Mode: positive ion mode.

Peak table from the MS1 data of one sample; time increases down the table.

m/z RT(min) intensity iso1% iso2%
143.031 1.48 4.6e1 - -
450.981 1.49 6.4e1 - -
247.120 1.49 4.4e1 - -
338.084 1.50 5.7e1 - -
147.029 1.50 5.0e1 - -
130.047 1.50 2.7e1 - -
147.025 1.51 6.4e1 - -
175.023 1.51 5.8e1 - -
406.136 1.51 3.9e1 - -
189.119 1.51 3.5e1 - -
187.103 1.51 2.2e1 - -
148.056 1.51 2.0e1 - -
248.031 1.51 2.4e1 - -
307.069 1.51 9.1e0 - -
201.954 1.52 3.1e1 - -
263.961 1.52 2.6e1 - -
175.108 1.52 1.8e1 - -
303.986 1.52 9.2e0 - -
287.976 1.53 3.4e1 - -
289.983 1.54 1.6e1 - -
514.109 1.54 1.2e1 - -
332.141 1.56 8.1e0 - -
141.958 1.58 4.6e1 - -
256.125 1.59 4.0e1 - -
142.957 1.59 1.1e1 - -
228.965 1.62 4.9e1 - -
229.961 1.62 1.4e1 - -
113.962 1.65 3.1e1 - -
292.130 1.65 1.6e1 - -
141.955 1.68 4.9e1 - -
121.063 1.70 2.4e1 - -
143.951 1.70 1.8e1 - -
161.044 1.70 9.1e0 - -
139.005 1.71 2.1e1 - -
148.058 1.71 1.1e1 - -
145.932 1.72 2.3e1 - -
147.043 1.72 1.9e1 - -
127.036 1.72 1.8e1 - -
305.972 1.72 1.7e1 - -
113.964 1.73 2.6e1 - -
104.107 1.73 9.1e0 - -
158.959 1.74 5.9e1 - -
128.950 1.76 3.4e1 - -
141.958 1.77 6.0e1 - -
158.961 1.80 5.0e1 - -
117.940 1.80 1.1e1 - -
385.083 1.81 4.2e1 - -
538.116 1.81 3.1e1 - -
313.564 1.81 2.6e1 - -
323.580 1.81 2.1e1 - -
106.049 1.81 9.1e0 - -
129.023 1.81 8.1e0 - -
514.118 1.82 6.0e1 - -
409.077 1.82 1.1e1 - -
159.024 1.83 9.1e0 - -
159.965 1.83 7.8e0 - -
245.078 1.84 3.5e1 - -
276.965 1.84 1.2e1 - -
145.017 1.85 1.9e1 - -
229.154 1.86 5.4e1 15 -
158.007 1.86 1.1e1 - -
666.070 1.87 5.9e1 - -
205.036 1.87 5.4e1 - -
299.074 1.87 1.6e1 - -
119.045 1.88 4.8e1 - -
485.122 1.88 4.3e1 - -
381.093 1.88 2.3e1 - -
261.983 1.88 2.3e1 - -
275.011 1.88 1.5e1 - -
130.048 1.89 6.3e1 - -
298.562 1.89 5.9e1 - -
346.051 1.89 5.7e1 - -
269.160 1.89 4.4e1 - -
113.962 1.89 4.0e1 - -
219.132 1.89 3.9e1 - -
275.006 1.89 2.0e1 - -
241.153 1.90 4.4e1 - -
217.952 1.90 3.6e1 - -
199.937 1.90 1.4e1 - -
394.986 1.91 1.5e1 - -
142.047 1.92 2.7e1 - -
169.011 1.92 2.5e1 - -
205.029 1.93 6.8e1 - -
241.148 1.94 4.3e1 - -
145.014 1.94 3.0e1 - -
188.055 1.94 1.8e1 - -
260.153 1.97 3.1e1 - -
186.955 1.97 1.4e1 - -
128.947 1.98 3.5e1 - -
121.067 1.99 2.3e1 - -
311.124 2.00 1.8e1 - -
143.955 2.00 8.1e0 - -
141.959 2.01 5.1e1 - -
114.968 2.01 1.2e1 - -
233.147 2.03 3.7e1 - -
284.097 2.05 6.0e1 - -
239.102 2.08 1.4e1 - -
241.153 2.09 1.8e1 - -
159.961 2.09 9.1e0 - -
143.113 2.10 1.3e1 - -
